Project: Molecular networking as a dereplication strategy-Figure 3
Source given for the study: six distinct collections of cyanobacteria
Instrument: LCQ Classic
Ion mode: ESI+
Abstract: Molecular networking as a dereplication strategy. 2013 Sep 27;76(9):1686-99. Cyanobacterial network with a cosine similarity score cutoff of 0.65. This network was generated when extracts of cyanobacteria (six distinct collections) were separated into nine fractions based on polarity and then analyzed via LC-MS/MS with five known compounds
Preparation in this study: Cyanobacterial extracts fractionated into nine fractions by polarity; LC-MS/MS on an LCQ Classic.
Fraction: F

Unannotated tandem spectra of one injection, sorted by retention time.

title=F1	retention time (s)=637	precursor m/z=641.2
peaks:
220.8[9]
238.8[4]
259.1[6]
263.1[5]
285.1[5]
285.9[4]
293.0[6]
295.1[5]
317.0[4]
323.0[7]
341.1[4]
351.1[5]
359.0[5]
377.0[7]
380.9[4]
383.3[5]
415.1[4]
417.1[5]
425.2[6]
432.8[5]
441.0[6]
443.0[5]
451.1[4]
483.0[10]
489.2[5]
507.2[8]
525.0[13]
531.0[4]
535.3[6]
545.2[13]
549.1[100]
563.1[57]
567.0[5]
581.2[26]
585.2[4]
623.1[74]
END

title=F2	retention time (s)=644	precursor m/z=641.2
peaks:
207.0[4]
220.9[8]
244.7[3]
250.9[3]
269.1[4]
278.9[4]
287.2[4]
302.9[6]
328.9[4]
355.2[6]
359.0[4]
361.0[8]
363.9[5]
373.1[4]
376.9[9]
379.1[4]
382.9[4]
401.1[6]
451.2[4]
455.2[9]
461.2[7]
471.0[4]
480.1[3]
483.1[5]
497.1[5]
507.1[5]
525.2[4]
534.7[3]
545.2[11]
549.1[100]
563.1[32]
566.9[6]
581.2[29]
605.4[7]
623.1[75]
641.0[7]
END

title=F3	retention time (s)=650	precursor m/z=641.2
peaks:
203.0[6]
207.0[8]
217.0[5]
219.2[5]
220.9[9]
224.9[6]
236.9[6]
262.8[8]
274.7[6]
285.0[5]
322.9[5]
326.9[5]
343.1[8]
345.0[6]
355.1[5]
359.0[6]
364.2[6]
377.0[14]
383.0[8]
401.0[8]
404.1[5]
441.0[5]
457.1[12]
471.1[5]
483.0[10]
487.1[8]
489.2[6]
507.1[11]
531.3[5]
535.2[7]
545.2[12]
549.1[100]
563.2[44]
581.2[22]
623.1[81]
641.4[5]
END

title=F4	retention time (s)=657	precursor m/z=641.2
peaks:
195.0[5]
198.0[6]
220.9[8]
225.0[5]
233.0[5]
236.9[4]
245.0[7]
273.2[6]
289.0[7]
315.2[9]
327.0[6]
329.0[5]
355.0[6]
358.9[7]
363.3[4]
364.4[5]
373.2[9]
377.0[9]
391.0[6]
401.1[5]
406.8[5]
411.1[5]
457.2[6]
461.0[6]
483.1[11]
484.2[4]
489.2[5]
507.0[13]
525.3[6]
535.2[7]
545.2[8]
549.1[100]
563.2[48]
581.1[20]
605.2[8]
623.2[93]
END

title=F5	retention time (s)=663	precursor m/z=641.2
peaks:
197.0[5]
207.1[5]
209.0[5]
219.1[5]
220.8[11]
261.1[9]
263.0[9]
275.0[7]
283.0[5]
293.0[5]
315.0[11]
329.0[5]
334.9[5]
343.0[8]
345.2[6]
359.1[9]
363.9[6]
370.8[5]
377.0[18]
379.1[5]
391.1[8]
459.1[6]
461.0[5]
483.0[10]
489.3[5]
497.2[5]
507.1[5]
525.0[8]
535.2[10]
545.1[10]
549.1[100]
563.2[63]
581.1[39]
585.0[6]
622.5[6]
623.1[86]
END

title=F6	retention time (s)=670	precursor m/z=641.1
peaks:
191.0[7]
209.0[5]
220.9[16]
222.9[7]
235.1[6]
251.1[8]
259.0[11]
260.9[5]
275.1[7]
305.2[5]
312.9[5]
317.1[6]
320.9[4]
323.0[10]
343.1[6]
345.1[6]
346.8[8]
355.1[4]
372.9[10]
377.1[16]
391.2[6]
399.2[7]
429.3[5]
433.1[6]
457.0[5]
483.1[10]
489.2[6]
507.2[16]
535.1[10]
545.0[12]
549.1[75]
563.2[43]
581.1[30]
585.1[7]
605.2[16]
623.2[100]
END

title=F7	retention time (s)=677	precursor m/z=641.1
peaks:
206.7[6]
218.7[5]
220.9[8]
225.1[6]
234.7[4]
236.9[4]
260.9[4]
263.0[6]
273.2[5]
291.1[5]
319.1[5]
322.7[5]
324.9[4]
327.1[7]
343.0[9]
355.1[7]
364.2[9]
372.9[7]
375.0[7]
376.9[13]
391.1[7]
401.2[8]
411.1[4]
417.2[5]
432.9[8]
439.2[10]
461.2[5]
466.9[6]
483.2[11]
507.1[9]
535.2[6]
545.3[10]
549.1[70]
563.2[42]
581.1[45]
623.1[100]
END

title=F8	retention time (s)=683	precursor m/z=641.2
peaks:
199.0[5]
206.5[8]
221.0[16]
224.9[5]
247.1[5]
251.1[5]
256.8[6]
258.9[6]
273.2[5]
284.9[4]
287.0[6]
299.0[6]
303.2[5]
321.1[5]
323.1[6]
329.0[7]
333.1[6]
341.0[5]
343.1[7]
359.1[5]
377.0[6]
381.2[5]
395.1[5]
407.0[6]
483.0[8]
489.1[8]
497.1[4]
507.1[6]
545.2[9]
549.1[100]
563.1[44]
581.1[37]
585.1[4]
605.1[7]
623.2[79]
641.2[10]
END

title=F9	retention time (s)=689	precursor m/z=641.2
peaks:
206.9[4]
220.9[14]
234.8[4]
251.0[6]
271.2[5]
275.0[4]
277.0[5]
289.2[7]
298.8[5]
320.9[7]
322.9[10]
345.5[5]
352.9[4]
355.1[4]
372.9[9]
377.1[10]
383.0[7]
389.1[7]
401.0[6]
405.1[4]
423.1[6]
432.6[5]
441.1[4]
457.0[7]
461.2[7]
483.2[10]
489.3[5]
507.1[14]
523.0[6]
535.1[6]
545.2[7]
549.1[86]
563.2[47]
581.1[30]
605.3[5]
623.1[100]
END

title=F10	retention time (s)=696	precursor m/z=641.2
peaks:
209.0[5]
221.1[6]
234.8[5]
259.2[5]
277.0[4]
285.0[9]
287.0[6]
289.0[7]
291.0[6]
299.0[5]
315.1[4]
317.2[7]
322.9[7]
332.9[4]
354.9[12]
359.2[4]
364.0[8]
372.9[9]
377.0[12]
378.9[13]
399.0[4]
401.1[6]
415.1[4]
418.0[4]
432.9[11]
442.9[5]
467.0[7]
482.9[8]
507.1[14]
525.2[6]
545.3[5]
549.1[60]
563.2[40]
581.1[39]
623.2[100]
641.3[7]
END

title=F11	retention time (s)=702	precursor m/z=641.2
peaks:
178.9[4]
194.9[6]
207.0[6]
220.8[11]
237.0[10]
263.0[8]
272.9[10]
301.0[8]
314.9[5]
317.3[7]
322.9[5]
329.0[10]
341.2[7]
343.1[7]
355.2[7]
358.9[8]
365.0[5]
369.1[5]
377.1[16]
383.0[5]
384.8[4]
396.9[5]
443.2[5]
482.9[10]
507.0[8]
525.2[14]
531.0[4]
535.0[10]
545.1[6]
549.1[95]
563.1[47]
581.2[21]
585.4[9]
605.2[4]
623.1[100]
641.1[6]
END

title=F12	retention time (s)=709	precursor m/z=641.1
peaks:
209.3[6]
220.9[5]
224.9[5]
234.6[6]
248.2[5]
262.9[7]
274.9[6]
276.9[5]
284.9[11]
289.1[6]
303.1[8]
331.3[5]
346.9[5]
355.0[7]
358.8[7]
365.0[7]
373.0[9]
376.9[8]
383.1[5]
385.1[8]
401.3[7]
408.9[6]
425.1[5]
432.9[13]
457.2[7]
465.1[7]
483.1[16]
486.9[5]
489.1[5]
524.9[8]
535.0[15]
545.3[16]
549.0[87]
563.1[65]
581.1[23]
623.2[100]
END

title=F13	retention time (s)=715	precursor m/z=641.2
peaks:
203.0[6]
208.9[9]
221.1[17]
235.1[6]
249.0[6]
259.0[13]
263.0[18]
268.9[7]
288.8[7]
299.0[9]
303.2[10]
317.2[8]
335.3[5]
361.1[6]
373.0[8]
376.9[14]
383.2[7]
398.9[6]
401.1[9]
440.9[8]
442.8[7]
459.4[6]
467.2[7]
483.0[10]
489.3[6]
506.9[12]
525.1[8]
531.1[6]
535.2[10]
545.2[17]
549.1[100]
563.2[70]
581.2[25]
584.9[6]
623.1[86]
641.3[12]
END

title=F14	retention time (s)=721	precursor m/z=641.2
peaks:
207.0[6]
209.1[9]
221.1[7]
233.0[7]
242.8[5]
247.1[5]
248.9[5]
260.9[7]
276.7[9]
278.9[6]
287.4[6]
289.1[6]
304.9[6]
313.4[6]
320.9[8]
323.0[8]
355.1[10]
359.0[10]
364.0[7]
377.0[19]
383.3[6]
391.2[7]
399.0[5]
401.0[6]
416.9[7]
432.9[6]
456.9[7]
467.1[5]
483.1[11]
507.0[9]
545.0[13]
549.1[96]
563.2[56]
581.2[28]
585.1[7]
623.2[100]
END

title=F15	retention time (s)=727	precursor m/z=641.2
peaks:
189.1[4]
203.0[6]
221.0[15]
225.0[5]
235.0[7]
247.1[7]
259.0[6]
261.0[6]
262.9[9]
277.0[4]
316.9[4]
322.8[13]
353.1[4]
355.0[5]
359.0[5]
361.2[4]
373.0[6]
377.1[13]
383.2[6]
401.0[8]
414.9[6]
441.1[6]
475.0[4]
479.2[7]
483.0[8]
489.1[6]
523.3[7]
525.0[5]
531.3[4]
535.1[6]
545.3[14]
549.1[93]
563.1[66]
581.2[35]
585.0[4]
623.2[100]
END

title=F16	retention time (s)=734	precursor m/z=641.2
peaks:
202.9[6]
207.0[10]
220.8[24]
247.0[7]
248.9[6]
258.9[7]
261.0[9]
263.0[7]
275.2[7]
287.1[6]
322.9[10]
329.1[5]
345.1[6]
349.0[6]
355.0[10]
371.0[9]
373.0[5]
377.1[11]
379.1[9]
381.0[8]
383.0[9]
401.0[9]
437.1[8]
441.2[18]
457.0[10]
461.3[7]
483.1[16]
488.6[6]
507.2[17]
523.0[6]
525.3[8]
531.0[6]
549.1[88]
563.2[67]
581.2[46]
623.2[100]
END

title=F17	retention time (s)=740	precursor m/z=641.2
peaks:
193.1[5]
220.9[10]
236.9[5]
239.2[5]
251.1[6]
259.0[4]
289.0[7]
291.3[5]
299.2[6]
302.8[5]
316.9[7]
320.9[14]
343.1[8]
347.0[6]
361.1[6]
364.0[8]
377.1[17]
397.3[4]
399.2[4]
417.2[5]
441.0[7]
457.1[6]
458.9[5]
461.0[6]
507.1[13]
525.2[8]
531.0[6]
535.0[5]
536.1[5]
545.2[10]
549.1[100]
563.2[53]
581.1[17]
585.2[5]
605.1[4]
623.1[100]
END

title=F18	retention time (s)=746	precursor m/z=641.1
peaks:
206.9[6]
208.9[7]
211.0[7]
220.9[16]
251.0[10]
262.9[10]
265.1[8]
278.8[6]
287.3[5]
297.5[7]
321.1[5]
323.0[17]
341.1[6]
351.0[6]
355.1[5]
359.0[5]
377.0[7]
379.0[6]
383.1[5]
397.1[5]
399.1[7]
433.0[9]
435.9[6]
441.0[10]
461.2[6]
477.2[5]
483.0[9]
497.1[9]
507.3[14]
525.1[10]
545.1[16]
549.1[100]
563.1[43]
581.1[26]
584.8[8]
623.2[86]
END

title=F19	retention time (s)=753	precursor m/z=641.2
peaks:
207.1[9]
220.8[9]
235.0[6]
242.9[5]
250.9[5]
256.2[4]
285.0[6]
293.1[5]
301.1[5]
307.0[8]
322.9[6]
341.0[6]
343.2[13]
350.9[6]
355.0[5]
359.3[5]
363.9[4]
373.2[5]
376.9[21]
382.8[6]
401.0[11]
407.3[5]
421.2[4]
441.2[6]
443.1[5]
461.0[11]
483.0[14]
507.1[9]
525.0[6]
545.2[11]
549.1[76]
563.2[63]
581.2[36]
585.2[6]
623.2[100]
641.0[9]
END

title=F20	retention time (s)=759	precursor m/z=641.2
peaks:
220.9[8]
247.2[4]
287.0[5]
291.0[4]
299.1[4]
309.3[3]
320.9[5]
322.9[4]
329.0[4]
351.0[4]
355.1[6]
359.0[4]
364.0[5]
372.9[5]
377.0[7]
383.3[4]
401.2[9]
411.2[4]
415.2[6]
441.1[5]
457.2[5]
461.1[5]
479.2[6]
483.1[10]
497.1[6]
507.2[16]
523.3[6]
525.1[6]
531.1[4]
535.1[6]
545.2[15]
549.1[95]
563.1[61]
581.2[32]
605.2[4]
623.1[100]
END

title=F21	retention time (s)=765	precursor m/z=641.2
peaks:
192.9[11]
221.0[11]
232.9[9]
235.2[7]
245.2[6]
249.2[7]
279.0[5]
289.0[8]
299.2[6]
313.0[6]
318.6[5]
323.0[5]
329.4[6]
344.8[6]
355.1[5]
377.0[13]
381.0[7]
390.1[7]
398.9[5]
401.2[6]
405.0[6]
456.9[6]
461.0[6]
483.1[17]
489.0[6]
504.7[6]
506.6[8]
507.3[18]
525.2[9]
539.2[7]
545.2[15]
549.1[100]
563.0[63]
581.2[27]
605.2[10]
623.2[91]
END

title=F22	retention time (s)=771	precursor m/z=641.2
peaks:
203.0[4]
209.0[6]
220.9[10]
237.1[4]
247.2[4]
271.0[4]
272.8[5]
275.0[5]
276.9[4]
303.0[5]
311.0[7]
315.0[4]
317.2[8]
325.2[4]
347.1[5]
355.0[4]
365.0[4]
373.1[4]
377.0[9]
382.9[5]
400.9[7]
441.0[7]
443.0[4]
460.3[4]
478.7[4]
479.3[5]
483.0[7]
497.2[3]
507.1[8]
545.1[10]
549.1[100]
563.1[32]
581.2[23]
605.2[5]
623.2[74]
641.1[4]
END

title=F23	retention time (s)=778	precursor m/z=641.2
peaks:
206.9[10]
220.9[10]
235.0[6]
257.0[5]
258.0[5]
285.2[5]
291.1[8]
293.1[5]
299.2[5]
311.1[7]
313.0[7]
343.2[6]
355.1[9]
376.9[14]
383.1[5]
397.2[6]
401.2[6]
407.2[6]
415.0[6]
431.1[7]
433.0[5]
441.0[5]
467.2[8]
468.9[6]
483.3[6]
489.1[7]
497.2[5]
505.1[5]
507.2[8]
545.2[16]
549.1[98]
561.3[6]
563.2[52]
581.1[26]
623.2[100]
641.1[5]
END

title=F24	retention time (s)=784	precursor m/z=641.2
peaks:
197.0[4]
206.9[4]
220.7[13]
238.9[5]
247.1[5]
251.0[5]
262.9[8]
289.2[4]
290.9[7]
293.1[6]
322.8[8]
329.0[5]
343.1[11]
354.8[4]
361.0[5]
365.1[4]
373.1[9]
377.2[10]
401.1[6]
407.1[6]
411.0[4]
415.2[5]
433.1[8]
438.9[5]
466.9[6]
483.0[12]
496.8[7]
507.2[10]
525.2[4]
535.2[8]
545.0[6]
549.1[96]
563.1[52]
581.1[31]
585.1[7]
623.2[100]
END

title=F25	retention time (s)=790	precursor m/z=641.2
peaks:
194.4[6]
203.0[13]
208.8[8]
220.9[21]
225.1[6]
233.2[7]
250.9[6]
272.9[7]
277.0[11]
283.1[6]
323.1[9]
352.7[6]
359.0[7]
363.9[12]
365.1[7]
373.0[9]
377.1[7]
381.1[6]
383.2[6]
400.9[10]
433.0[10]
441.0[10]
487.0[8]
497.1[7]
507.2[11]
523.2[5]
525.1[6]
535.1[6]
545.1[14]
548.5[5]
549.1[100]
563.2[54]
581.1[21]
605.0[6]
623.2[97]
641.2[11]
END

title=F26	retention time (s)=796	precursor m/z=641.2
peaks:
194.9[4]
220.9[12]
225.0[5]
226.9[5]
234.8[10]
247.0[9]
251.1[4]
258.0[5]
275.2[11]
284.9[5]
287.1[6]
317.0[5]
322.9[7]
330.8[5]
341.0[5]
343.1[6]
354.9[13]
359.0[6]
363.9[4]
373.1[5]
377.1[21]
383.2[6]
401.2[10]
407.2[4]
432.8[6]
461.1[7]
471.1[4]
483.2[7]
507.1[15]
525.2[6]
531.0[8]
545.1[8]
549.1[100]
563.1[58]
581.3[27]
623.2[97]
END

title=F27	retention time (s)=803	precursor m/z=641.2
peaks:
220.6[12]
235.0[4]
261.0[5]
262.9[4]
289.1[8]
299.0[5]
301.2[7]
307.1[6]
308.9[4]
312.0[6]
317.1[7]
321.0[5]
323.0[7]
343.1[7]
367.2[4]
373.0[5]
377.0[11]
399.1[7]
401.1[6]
422.9[5]
431.1[4]
432.9[8]
437.1[6]
483.1[9]
489.1[5]
507.1[13]
517.2[5]
535.3[10]
545.3[6]
549.1[100]
563.1[51]
567.1[4]
581.2[32]
585.1[8]
611.2[4]
623.1[80]
END

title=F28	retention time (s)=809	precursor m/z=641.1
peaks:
221.0[16]
234.7[8]
240.9[8]
245.1[5]
249.1[8]
262.8[7]
281.1[6]
284.2[8]
299.2[6]
305.2[8]
317.1[15]
322.9[8]
329.3[6]
343.1[8]
351.1[8]
354.8[6]
359.2[11]
373.0[11]
377.1[16]
401.1[7]
417.1[8]
443.1[5]
457.0[6]
479.2[11]
483.0[7]
497.2[8]
507.0[19]
523.1[6]
524.8[6]
535.2[5]
545.1[12]
549.1[100]
563.1[54]
581.2[28]
605.2[8]
623.1[100]
END

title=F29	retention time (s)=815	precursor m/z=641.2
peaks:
203.1[6]
220.8[15]
223.1[9]
235.1[13]
246.9[5]
257.1[4]
273.1[10]
288.9[6]
322.9[9]
329.1[6]
355.0[8]
358.9[4]
364.0[8]
364.9[4]
373.0[6]
377.1[4]
401.0[11]
423.1[7]
431.1[4]
441.3[4]
479.1[14]
483.1[16]
489.1[4]
495.7[6]
507.1[6]
521.4[6]
525.3[5]
531.1[7]
535.1[10]
545.2[10]
549.1[100]
563.2[58]
581.2[28]
585.0[7]
623.2[81]
641.2[7]
END

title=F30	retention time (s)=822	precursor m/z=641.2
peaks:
209.0[7]
220.9[11]
235.0[5]
237.0[4]
247.1[6]
279.2[4]
285.1[5]
289.1[4]
292.9[4]
313.2[5]
323.0[9]
328.8[4]
339.1[5]
341.2[5]
342.9[4]
355.1[7]
364.3[4]
377.1[7]
381.2[6]
391.1[4]
401.1[6]
415.2[6]
417.1[5]
433.1[4]
443.0[6]
461.2[4]
479.3[7]
483.1[5]
525.1[6]
535.1[9]
545.3[9]
548.5[4]
549.1[100]
563.1[44]
581.2[17]
623.1[95]
END

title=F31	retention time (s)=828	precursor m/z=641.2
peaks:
195.1[5]
208.9[5]
220.7[6]
222.9[4]
227.2[4]
241.1[4]
249.1[6]
263.0[9]
264.8[5]
276.9[7]
285.0[8]
299.1[6]
317.0[5]
330.9[4]
343.1[7]
355.0[10]
359.2[4]
377.0[12]
379.1[5]
391.1[4]
401.1[14]
405.1[6]
415.0[9]
432.9[8]
441.0[5]
467.1[4]
483.2[7]
507.2[19]
525.0[6]
535.0[7]
545.1[12]
549.1[96]
563.2[67]
581.2[25]
623.2[100]
641.3[7]
END

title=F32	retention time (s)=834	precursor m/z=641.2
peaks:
209.0[5]
220.9[17]
225.1[5]
236.8[7]
248.6[7]
280.7[5]
287.0[6]
289.1[6]
298.9[8]
312.9[7]
320.9[10]
322.9[13]
341.1[5]
354.9[9]
373.0[6]
377.0[9]
389.0[6]
401.1[12]
405.1[7]
429.1[5]
433.0[7]
441.0[7]
466.9[6]
471.2[6]
483.0[17]
489.2[11]
507.2[12]
525.4[6]
535.0[6]
545.3[10]
548.4[7]
549.2[100]
563.2[85]
580.6[6]
581.2[29]
623.2[77]
END

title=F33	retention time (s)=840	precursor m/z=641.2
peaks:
207.1[10]
220.8[12]
235.0[9]
247.0[6]
262.9[7]
273.0[6]
289.0[8]
299.0[6]
302.9[7]
307.0[7]
312.8[6]
322.9[8]
341.1[5]
343.3[9]
354.9[11]
369.0[6]
373.0[5]
377.2[9]
399.1[7]
401.0[5]
415.0[5]
457.1[5]
465.0[6]
483.1[10]
507.0[8]
531.0[7]
535.1[12]
545.1[12]
549.1[100]
563.1[40]
581.1[21]
585.1[5]
605.3[5]
622.6[8]
623.2[67]
641.0[6]
END

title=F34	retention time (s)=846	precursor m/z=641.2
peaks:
190.2[5]
194.9[5]
207.2[6]
220.9[16]
234.9[6]
263.0[5]
273.0[5]
274.1[7]
274.9[8]
276.9[7]
301.0[8]
315.1[6]
321.0[6]
323.0[19]
328.9[5]
342.9[5]
355.2[8]
358.9[6]
364.0[8]
373.1[11]
377.0[7]
383.2[7]
407.2[7]
414.9[6]
431.1[10]
433.0[6]
483.1[8]
507.1[14]
531.2[11]
534.9[7]
545.2[12]
549.1[100]
563.1[63]
581.2[27]
623.2[99]
641.2[9]
END

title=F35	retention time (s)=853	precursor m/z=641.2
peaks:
207.1[5]
209.0[6]
220.9[14]
235.0[9]
263.1[7]
271.2[8]
278.9[8]
299.1[7]
309.1[6]
311.2[5]
315.0[6]
320.9[6]
322.9[8]
337.3[10]
338.7[6]
340.9[7]
343.0[6]
362.9[7]
373.0[7]
376.9[10]
395.1[5]
401.1[11]
423.2[8]
441.0[8]
457.2[8]
479.1[8]
483.1[5]
507.1[12]
525.3[6]
545.3[10]
549.1[100]
563.2[50]
581.1[31]
582.2[7]
623.2[84]
640.9[8]
END

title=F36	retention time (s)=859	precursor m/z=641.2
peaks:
209.1[5]
221.0[7]
233.3[4]
235.1[5]
245.1[4]
277.2[4]
283.2[4]
285.2[5]
321.0[5]
330.9[4]
341.0[6]
349.0[4]
355.1[8]
359.0[4]
363.1[5]
372.9[11]
377.1[12]
388.6[5]
402.2[4]
411.3[4]
456.1[4]
457.2[5]
461.2[5]
467.1[4]
471.0[7]
483.2[26]
491.4[5]
507.1[9]
523.0[6]
535.1[5]
545.1[12]
549.1[100]
563.2[48]
581.2[28]
623.2[64]
641.3[9]
END

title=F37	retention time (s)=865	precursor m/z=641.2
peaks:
202.8[7]
207.1[6]
209.0[6]
214.9[7]
220.8[13]
237.0[6]
247.1[6]
249.1[5]
260.9[5]
286.9[7]
298.9[7]
322.9[9]
343.0[9]
355.1[10]
373.2[5]
377.0[6]
383.1[6]
399.1[5]
401.1[5]
441.1[6]
443.1[5]
470.9[5]
478.1[6]
483.1[13]
489.1[7]
507.1[15]
530.3[5]
535.2[7]
545.3[15]
549.1[100]
563.2[54]
581.2[34]
585.1[5]
605.3[6]
623.1[88]
641.1[5]
END

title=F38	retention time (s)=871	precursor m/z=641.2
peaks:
208.9[5]
221.0[10]
251.0[5]
271.1[5]
276.9[6]
287.1[5]
301.1[5]
312.7[4]
323.0[6]
327.0[5]
341.1[4]
343.1[7]
355.1[8]
359.1[11]
364.0[4]
373.1[6]
377.1[14]
383.1[4]
387.0[6]
401.0[7]
423.1[6]
433.1[9]
443.1[5]
457.1[5]
466.9[4]
479.2[4]
483.2[7]
507.1[15]
525.1[4]
531.1[5]
535.0[6]
545.1[6]
549.1[100]
563.2[48]
581.2[20]
623.1[87]
END

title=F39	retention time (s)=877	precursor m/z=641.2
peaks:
206.9[5]
208.9[7]
221.0[19]
234.9[5]
263.0[10]
275.0[7]
281.1[5]
287.1[5]
301.2[4]
311.1[6]
322.9[6]
343.1[5]
347.0[6]
353.1[5]
355.1[5]
359.1[7]
373.1[5]
377.0[11]
381.2[4]
401.2[9]
413.1[4]
423.1[6]
433.3[6]
467.1[6]
478.9[5]
483.2[10]
507.2[13]
522.9[7]
525.0[7]
531.2[5]
535.1[6]
544.9[8]
549.2[100]
563.1[60]
581.2[26]
623.1[85]
END

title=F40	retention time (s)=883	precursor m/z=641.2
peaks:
209.1[4]
221.1[14]
223.1[5]
251.0[5]
258.8[5]
261.1[7]
275.1[5]
289.1[6]
291.2[5]
293.0[5]
323.1[7]
341.0[6]
355.1[4]
364.0[5]
365.0[5]
373.1[5]
376.9[10]
401.1[7]
407.0[4]
423.2[4]
429.2[4]
433.2[5]
452.9[6]
457.0[5]
479.1[4]
483.1[11]
507.1[14]
525.1[5]
535.1[6]
545.2[8]
549.1[100]
563.1[50]
581.1[26]
584.9[4]
623.1[97]
641.0[5]
END
